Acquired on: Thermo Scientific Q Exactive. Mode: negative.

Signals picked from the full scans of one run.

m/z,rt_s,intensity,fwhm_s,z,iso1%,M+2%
99.926,63,1.7e5,10,-,-,-
159.939,64,2.3e5,5,-,-,-
143.915,64,9.0e4,4,-,-,-
120.987,64,7.9e4,9,-,-,-
142.925,64,7.4e4,5,-,-,-
134.895,64,3.4e4,3,-,-,-
161.936,65,8.1e4,5,-,-,-
654.302,66,1.4e5,6,-,-,-
117.929,66,1.3e5,7,-,-,-
598.130,67,2.9e5,3,-,-,-
672.149,67,2.9e5,2,-,-,-
746.167,67,2.0e5,2,-,-,-
626.270,67,1.7e5,6,-,-,-
820.186,67,1.2e5,2,-,-,-
114.934,67,7.0e4,6,-,-,-
655.421,67,2.2e5,7,1,55,-
534.302,67,1.4e5,3,-,-,-
735.119,67,1.2e5,3,-,-,-
865.501,68,2.5e5,3,1,57,-
443.247,68,2.5e5,7,-,-,-
722.598,68,2.5e5,5,-,-,-
395.244,68,1.9e5,7,-,-,-
507.085,68,1.9e5,6,-,-,-
581.049,68,1.7e5,6,1,55,-
436.272,68,1.6e5,6,-,-,-
441.303,68,1.5e5,6,-,-,-
445.084,68,1.5e5,4,-,-,-
243.053,68,1.1e5,4,-,-,-
319.176,68,8.2e4,4,-,-,-
415.287,69,2.1e5,6,-,-,-
671.107,69,2.1e5,6,-,-,-
236.096,69,1.8e5,10,-,-,-
455.191,69,1.8e5,3,-,-,-
455.318,69,1.6e5,6,-,-,-
543.082,69,1.4e5,4,-,-,-
91.957,69,1.1e5,4,-,-,-
655.068,69,1.1e5,2,-,-,-
100.737,69,1.0e5,5,-,-,-
321.155,69,7.5e4,6,-,-,-
409.226,69,2.5e5,4,-,-,-
443.318,69,1.3e5,4,-,-,-
196.011,69,1.2e5,3,-,-,-
412.275,69,1.1e5,5,-,-,-
167.020,70,2.5e5,6,-,-,-
293.179,70,2.5e5,6,-,-,-
164.972,70,2.3e5,6,-,-,-
451.306,70,1.7e5,5,-,-,-
92.022,70,1.5e5,6,-,-,-
352.213,70,1.3e5,6,-,-,-
379.197,70,1.2e5,6,-,-,-
426.291,70,1.1e5,4,-,-,-
713.574,70,1.1e5,5,-,-,-
621.110,70,1.1e5,4,-,-,-
316.075,70,3.0e5,7,-,-,-
250.145,70,2.7e5,8,-,-,-
353.200,70,2.5e5,3,-,-,-
672.137,70,2.4e5,5,-,-,-
653.301,70,2.1e5,5,-,-,-
449.043,70,1.8e5,5,-,-,-
505.051,70,1.6e5,3,-,-,-
372.275,70,1.3e5,5,-,-,-
282.995,70,1.2e5,5,-,-,-
413.291,70,1.2e5,6,-,-,-
313.256,70,1.2e5,6,-,-,-
252.073,70,1.1e5,6,-,-,-
319.231,71,1.7e5,2,-,-,-
461.312,71,1.5e5,5,-,-,-
838.559,71,1.3e5,3,-,-,-
410.221,71,1.2e5,6,-,-,-
479.069,71,1.1e5,4,-,-,-
376.271,71,8.7e4,3,-,-,-
315.058,71,2.6e5,5,-,-,-
466.302,71,1.8e5,5,-,-,-
367.358,71,1.6e5,4,-,-,-
432.221,72,2.1e5,3,-,-,-
405.286,72,2.1e5,3,-,-,-
685.542,72,2.1e5,6,-,-,-
243.069,72,1.9e5,4,-,-,-
431.032,72,1.9e5,6,-,-,-
362.263,72,1.7e5,5,-,-,-
325.311,72,1.7e5,3,-,-,-
479.337,72,1.7e5,3,-,-,-
249.149,72,1.5e5,7,-,-,-
738.507,72,1.4e5,2,-,-,-
273.127,72,1.1e5,2,-,-,-
377.004,73,3.0e5,3,-,-,-
309.280,73,2.7e5,3,-,-,-
375.025,73,2.7e5,6,-,-,-
412.065,73,2.5e5,4,-,-,-
357.014,73,2.5e5,7,-,-,-
339.327,73,2.5e5,3,-,-,-
358.993,73,2.2e5,4,-,-,-
411.335,73,2.1e5,3,-,-,-
215.967,73,2.0e5,5,-,-,-
762.506,73,1.5e5,3,-,-,-
305.049,73,1.5e5,7,-,-,-
486.080,73,2.0e5,2,-,-,-
433.049,73,1.9e5,7,-,-,-
410.801,73,1.7e5,5,-,-,-
339.290,74,3.2e5,3,-,-,-
